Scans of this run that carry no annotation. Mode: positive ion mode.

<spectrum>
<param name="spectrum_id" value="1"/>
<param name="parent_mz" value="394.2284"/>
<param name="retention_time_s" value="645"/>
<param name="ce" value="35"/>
<mz>71.0857 74.0970 95.0857 124.8611 136.9114 158.8793 170.0463 172.1213 372.2151 394.2294</mz>
<h>19 12 17 10 12 11 10 11 13 100</h>
</spectrum>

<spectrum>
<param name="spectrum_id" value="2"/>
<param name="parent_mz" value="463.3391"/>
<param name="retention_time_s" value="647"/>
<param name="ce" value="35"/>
<mz>83.0103 111.0416 127.0364 156.0754 199.0938 215.0890 337.1622 377.1934</mz>
<h>34 100 100 37 74 34 98 96</h>
</spectrum>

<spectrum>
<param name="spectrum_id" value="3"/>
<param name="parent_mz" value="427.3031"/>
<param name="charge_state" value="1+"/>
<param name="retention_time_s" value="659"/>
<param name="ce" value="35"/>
<mz>67.0072 69.0699 71.0855 81.0699 95.0855 97.0647 101.0597 109.1011 110.9316 111.0438 123.0413 123.0802 123.1163 129.9659 165.0911 183.0633 197.0786 206.8151 223.0944 247.1684 329.9053 339.1764 368.7685 381.2489 406.9804 427.3025</mz>
<h>1 2 4 1 3 1 3 3 1 4 2 2 2 1 2 2 3 1 2 1 2 2 2 4 2 100</h>
</spectrum>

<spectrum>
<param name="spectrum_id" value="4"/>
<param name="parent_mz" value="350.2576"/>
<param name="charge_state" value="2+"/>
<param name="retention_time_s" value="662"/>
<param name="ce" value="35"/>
<mz>81.0705 83.0862 84.0156 85.1018 90.0157 95.0862 97.1018 98.9761 100.9917 103.0236 109.1019 112.0288 112.5306 112.9917 123.1175 131.0024 149.0129 163.0289 194.1255 223.0504 231.1444 231.6460 239.2383 295.1965 296.1997 313.1755 313.2071 313.2759 314.2104 315.2824 327.2228 331.2177 350.2599 369.2337 387.2445 388.2480</mz>
<h>4 3 1 5 1 7 1 1 1 2 3 24 1 2 1 22 14 1 1 16 24 5 1 22 2 1 33 4 5 2 2 5 100 2 14 2</h>
</spectrum>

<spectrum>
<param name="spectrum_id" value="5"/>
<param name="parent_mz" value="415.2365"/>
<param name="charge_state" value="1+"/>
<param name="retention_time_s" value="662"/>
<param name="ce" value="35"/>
<mz>112.9908 131.0013 149.0117 295.1944 296.1977 313.2048 314.2082 328.2234 331.2151 332.2188 370.2343</mz>
<h>4 3 2 21 84 27 100 7 4 14 20</h>
</spectrum>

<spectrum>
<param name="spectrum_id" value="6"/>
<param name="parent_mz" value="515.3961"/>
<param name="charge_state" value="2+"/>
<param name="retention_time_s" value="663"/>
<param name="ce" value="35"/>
<mz>112.0280 131.0015 223.0488 231.1427 231.6445 295.1946 313.2049 313.2735 350.2575 350.7590 387.2417 515.3974</mz>
<h>8 5 7 17 3 8 10 2 100 30 10 5</h>
</spectrum>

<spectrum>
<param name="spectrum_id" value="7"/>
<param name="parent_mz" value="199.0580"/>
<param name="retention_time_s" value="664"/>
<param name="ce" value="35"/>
<mz>55.0543 57.9349 58.9427 69.0699 74.0965 75.9455 76.9533 83.0857 88.9532 89.9611 92.9482 93.9561 94.9639 100.0758 104.9482 106.9639 107.9717 108.9796 118.9639 120.9431 120.9795 122.9587 124.9744 132.9431 134.9588 136.9745 138.9537 152.9693 156.9643 166.9851 170.9800 184.9955</mz>
<h>2 12 35 2 16 35 40 2 3 4 7 10 12 3 100 89 9 2 33 13 31 12 4 4 8 5 19 33 4 7 9 3</h>
</spectrum>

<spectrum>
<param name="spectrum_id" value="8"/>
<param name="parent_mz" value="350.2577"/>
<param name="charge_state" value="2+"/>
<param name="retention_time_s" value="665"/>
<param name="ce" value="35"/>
<mz>81.0706 83.0863 84.0156 85.1019 95.0863 97.1018 109.1021 112.0289 112.9915 123.1175 131.0026 149.0131 167.0240 173.5377 223.0506 231.1446 231.6467 239.2380 295.1969 296.2003 304.2231 313.2075 313.2759 314.2108 315.2827 319.1971 322.2313 322.9165 327.2226 331.2183 332.2221 337.2075 350.2602 369.2319 387.2449 388.2472</mz>
<h>5 3 2 4 8 2 4 23 2 1 22 14 1 1 16 25 4 1 21 3 2 31 4 5 4 23 2 2 3 4 1 7 100 2 13 2</h>
</spectrum>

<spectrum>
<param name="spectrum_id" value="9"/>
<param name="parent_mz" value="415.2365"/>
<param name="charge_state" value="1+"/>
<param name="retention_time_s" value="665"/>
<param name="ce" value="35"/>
<mz>112.9910 119.0854 131.0015 143.0698 295.1947 296.1980 313.2051 314.2084 328.2238 331.2155 332.2190 343.1949 370.2343 388.2484</mz>
<h>6 3 5 2 22 82 27 100 8 4 17 2 21 2</h>
</spectrum>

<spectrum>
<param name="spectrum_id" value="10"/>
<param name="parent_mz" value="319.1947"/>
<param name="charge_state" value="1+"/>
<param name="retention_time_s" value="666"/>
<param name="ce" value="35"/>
<mz>60.0809 84.9598 97.9676 98.9761 109.1013 110.9754 123.0805 171.0329 171.9926 200.0241 244.9960 273.0396 275.0070 277.3479 289.2072 319.1942</mz>
<h>5 7 7 4 4 9 4 3 8 4 3 5 4 3 3 100</h>
</spectrum>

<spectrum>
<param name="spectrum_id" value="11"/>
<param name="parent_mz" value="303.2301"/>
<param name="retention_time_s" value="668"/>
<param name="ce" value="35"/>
<mz>60.0809 71.0857 81.0699 84.9598 85.1011 86.0966 104.1069 109.9874 120.0172 124.9996 131.0195 184.0733 240.0997 268.8795 271.0445 272.2707 282.1502</mz>
<h>65 49 40 69 46 99 100 33 45 57 33 64 62 38 50 39 37</h>
</spectrum>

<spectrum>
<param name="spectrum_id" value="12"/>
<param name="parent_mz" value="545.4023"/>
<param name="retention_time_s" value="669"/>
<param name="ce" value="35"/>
<mz>86.0966 87.0999 104.1070 124.9999 184.0732 185.0766 545.4028</mz>
<h>13 2 3 10 100 22 80</h>
</spectrum>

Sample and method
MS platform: Thermo Orbitrap ID-X tribrid
Study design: Plasma metabolomics of adult COVID-19 patients to find metabolite changes linked to disease severity (non-severe outpatients versus severe hospitalized patients).
Run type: pooled QC
Sample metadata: material: Blood (plasma); chromatography: Reversed phase; Thermo Accucore C18 (100 2.1mm, 2.6um)
Project: Metabolomics of COVID patients
